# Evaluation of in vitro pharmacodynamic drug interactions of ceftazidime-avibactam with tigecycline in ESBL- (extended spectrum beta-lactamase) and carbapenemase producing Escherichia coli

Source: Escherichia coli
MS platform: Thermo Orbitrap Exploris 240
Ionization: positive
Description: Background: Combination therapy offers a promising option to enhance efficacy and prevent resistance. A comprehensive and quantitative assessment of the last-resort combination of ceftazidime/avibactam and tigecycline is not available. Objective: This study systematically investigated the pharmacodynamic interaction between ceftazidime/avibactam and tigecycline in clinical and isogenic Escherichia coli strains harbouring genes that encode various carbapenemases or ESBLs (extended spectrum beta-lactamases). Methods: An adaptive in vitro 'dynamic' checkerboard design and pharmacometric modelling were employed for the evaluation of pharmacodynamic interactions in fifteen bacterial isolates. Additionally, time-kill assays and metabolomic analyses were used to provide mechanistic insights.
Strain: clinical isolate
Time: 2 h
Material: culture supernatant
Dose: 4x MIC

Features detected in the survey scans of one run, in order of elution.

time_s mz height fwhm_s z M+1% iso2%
124 594.397 9.1e6 10 1 35 7
125 687.501 3.9e7 7 1 40 8
126 116.070 4.1e7 8 1 5 -
126 122.081 1.4e7 8 - - -
127 344.254 3.6e8 10 1 17 2
127 572.401 9.2e6 11 1 33 -
128 685.485 2.2e7 13 1 42 -
132 342.238 3.1e8 11 1 17 1
132 132.102 9.5e6 56 - - -
133 683.469 1.6e7 8 1 38 -
134 122.081 1.1e7 7 - - -
136 279.170 1.6e8 8 1 15 1
136 371.181 1.0e7 21 1 18 -
140 116.070 2.5e7 10 - - -
144 427.291 1.9e7 12 1 20 -
147 313.154 1.2e7 8 1 20 -
148 245.186 6.2e8 19 1 13 1
149 86.096 1.6e7 33 - - -
150 275.139 1.2e7 9 1 14 -
153 116.070 2.1e7 15 - - -
154 413.276 2.6e7 12 1 19 2
154 330.239 1.0e7 13 1 20 -
157 439.291 8.3e7 24 1 23 3
158 251.150 2.9e8 51 1 12 1
158 122.081 1.2e7 11 - - -
161 122.081 1.2e7 4 - - -
162 328.223 2.5e8 18 1 15 1
162 655.438 1.6e7 14 1 35 7
165 122.081 1.1e7 11 - - -
166 369.165 9.6e6 19 1 16 -
169 279.170 1.5e8 10 1 15 1
169 116.070 2.0e7 7 - - -
173 122.081 1.1e7 4 - - -
176 471.245 1.1e7 22 1 21 5
177 491.286 2.1e7 14 1 27 5
181 265.154 1.3e8 12 1 14 1
181 394.233 3.0e7 11 1 21 2
182 122.081 1.2e7 23 - - -
183 116.070 2.1e7 7 - - -
186 114.066 2.3e7 3 - - -
186 104.107 1.5e7 4 - - -
187 114.066 2.5e7 5 - - -
188 114.066 3.0e7 6 1 4 1
190 314.207 9.2e6 16 1 15 -
191 104.107 3.7e7 10 - - -
193 263.142 6.2e7 14 1 10 4
193 116.070 2.2e7 8 - - -
194 114.066 2.1e7 4 - - -
195 104.107 4.5e7 4 - - -
197 269.106 4.4e7 22 1 11 5
197 116.071 2.3e7 7 - - -
199 104.107 6.4e7 6 - - -
201 104.107 8.8e7 3 - - -
203 104.107 1.4e8 5 - - -
203 544.370 1.1e7 25 1 30 -
204 116.070 2.3e7 6 - - -
204 122.081 1.2e7 14 - - -
207 86.096 1.3e7 21 1 5 -
209 104.107 1.8e8 6 1 6 -
209 72.081 8.7e6 27 1 6 -
211 199.144 9.3e6 19 1 11 -
212 522.422 1.2e7 7 1 29 4
213 316.223 1.1e8 19 1 15 1
213 132.102 9.7e6 29 - - -
214 104.107 1.9e8 10 1 0 -
216 546.386 1.4e7 21 1 29 5
217 336.192 2.8e7 14 1 21 2
217 237.134 1.5e7 44 1 13 -
219 72.081 1.7e7 13 1 6 -
220 247.108 1.3e7 11 1 15 -
221 231.170 9.8e8 26 1 12 1
222 270.192 3.1e8 13 1 12 1
222 235.119 8.0e7 52 1 11 -
222 130.097 1.3e7 5 1 6 -
223 70.065 8.6e6 25 - - -
225 130.097 1.5e7 4 1 6 -
229 132.102 2.3e7 14 - - -
230 122.081 1.2e7 21 - - -
232 314.207 3.9e7 17 1 16 -
232 304.177 2.5e7 10 1 15 -
232 104.107 1.1e7 7 - - -
233 132.102 3.4e7 5 - - -
237 86.096 2.4e7 45 - - -
239 116.070 2.1e7 19 - - -
240 166.086 1.0e7 12 - - -
241 326.207 1.9e7 39 - - -
242 116.071 2.0e7 11 - - -
242 122.081 1.2e7 6 - - -
243 510.328 1.3e7 24 1 25 5
247 166.086 1.6e7 7 - - -
248 70.065 8.6e6 6 - - -
250 265.155 7.6e7 16 1 15 1
251 122.081 1.1e7 20 - - -
252 263.142 3.4e7 15 1 11 5
253 132.102 7.2e7 7 - - -
254 70.065 9.5e6 6 - - -
254 70.064 9.0e6 9 - - -
254 229.147 1.2e7 10 1 4 -
255 622.380 1.2e7 12 1 38 9
256 394.234 1.9e7 15 1 22 4
256 230.152 1.3e7 23 1 8 -
256 70.065 1.1e7 11 - - -
257 229.154 1.7e9 13 1 12 -
257 132.102 7.9e7 4 - - -
258 116.070 1.9e7 7 - - -
259 86.096 3.1e7 7 - - -
259 276.170 1.6e7 14 - - -
259 229.147 1.3e7 15 1 6 8
259 229.149 1.3e7 6 - - -
259 70.064 1.1e7 10 1 6 -
259 360.192 8.8e6 42 - - -
262 229.160 1.1e7 24 - - -
263 132.102 1.1e8 6 - - -
265 514.323 2.6e7 17 1 25 -
265 560.365 2.3e7 30 1 31 6
265 470.297 1.6e7 17 1 24 -
266 573.396 1.5e7 9 1 28 -
267 242.186 1.6e8 11 1 12 1
267 133.105 8.5e6 25 - - -
268 86.096 4.8e7 9 - - -
271 231.113 1.9e7 8 1 12 -
272 332.218 5.2e7 22 1 17 2
274 86.096 6.7e7 6 - - -
275 120.081 5.4e7 6 - - -
278 295.165 1.4e8 14 1 16 1
279 120.081 1.1e8 6 - - -
280 249.127 1.7e7 16 1 11 5
280 132.102 2.2e8 6 - - -
281 166.089 1.2e7 4 1 10 -
281 172.106 1.1e7 7 - - -
283 594.349 2.1e7 14 1 31 7
285 86.096 7.8e7 5 - - -
287 166.086 7.0e8 15 1 10 -
287 120.081 1.6e8 12 1 8 -
287 86.096 9.6e7 7 - - -
287 70.065 9.1e6 8 1 8 -
288 263.139 1.3e9 15 1 15 1
288 172.106 1.6e7 9 - - -
288 70.064 1.0e7 16 1 7 -
289 304.176 2.4e8 11 1 14 1
289 525.270 8.9e6 11 1 33 -
290 133.105 2.1e7 7 - - -
292 231.113 1.1e7 9 1 15 -
292 86.096 2.0e8 7 1 4 -
293 132.102 6.0e8 12 - - -
295 86.096 2.9e8 5 - - -
297 132.102 9.9e8 9 - - -
297 256.177 3.7e8 8 1 11 1
298 86.096 3.4e8 4 1 0 -
300 86.096 3.4e8 4 1 0 -
300 87.100 1.8e7 11 1 3 -
300 139.119 1.0e7 11 - - -
301 132.102 9.8e8 9 1 0 -
301 133.105 6.5e7 16 1 6 -
303 254.161 4.5e8 10 1 11 -
303 329.149 4.3e7 11 1 21 2
304 371.229 1.5e7 16 1 20 -
304 139.119 8.4e6 7 - - -
305 86.096 3.1e8 8 1 4 -
307 116.071 2.3e7 45 - - -
309 120.081 9.3e6 7 - - -
310 86.096 1.0e8 4 - - -
311 260.143 2.5e7 9 1 11 5
314 276.170 1.5e8 9 1 15 1
314 116.071 2.2e7 14 - - -
315 86.096 9.6e7 5 1 6 -
317 320.164 4.2e7 10 1 13 4
317 129.102 1.2e7 10 1 7 -
318 411.260 1.0e7 17 - - -
319 301.129 1.8e7 18 1 19 -
319 118.086 1.0e7 7 - - -
320 217.155 1.7e8 9 1 10 1
320 86.096 1.2e8 4 - - -
321 132.102 3.7e8 9 - - -
322 374.228 1.1e7 13 1 20 -
323 534.350 9.3e6 7 1 30 5
324 118.086 1.5e7 4 - - -
325 86.096 1.8e8 7 1 5 -
326 228.171 1.5e8 10 1 11 1
326 139.119 1.1e7 10 - - -
327 545.365 4.1e7 7 1 27 4
327 311.103 9.5e6 7 1 19 -
328 132.102 5.0e8 10 1 0 -
328 86.096 2.1e8 5 1 0 -
328 318.202 1.5e8 8 1 15 1
328 635.397 2.5e7 7 1 28 7
328 356.158 1.9e7 7 1 15 9
328 532.334 1.6e7 7 1 29 3
328 159.113 9.6e6 8 1 8 -
328 340.184 8.5e6 7 1 15 -
329 415.255 2.4e7 17 1 19 3
329 312.192 1.8e7 13 1 16 -
329 543.350 1.6e7 6 1 26 -
329 187.108 1.4e7 8 - - -
329 139.119 1.4e7 7 - - -
329 87.100 1.1e7 5 1 3 -
330 86.096 2.0e8 7 1 0 -
330 118.086 5.1e7 6 - - -
330 166.086 2.7e7 38 - - -
331 116.071 2.1e7 9 - - -
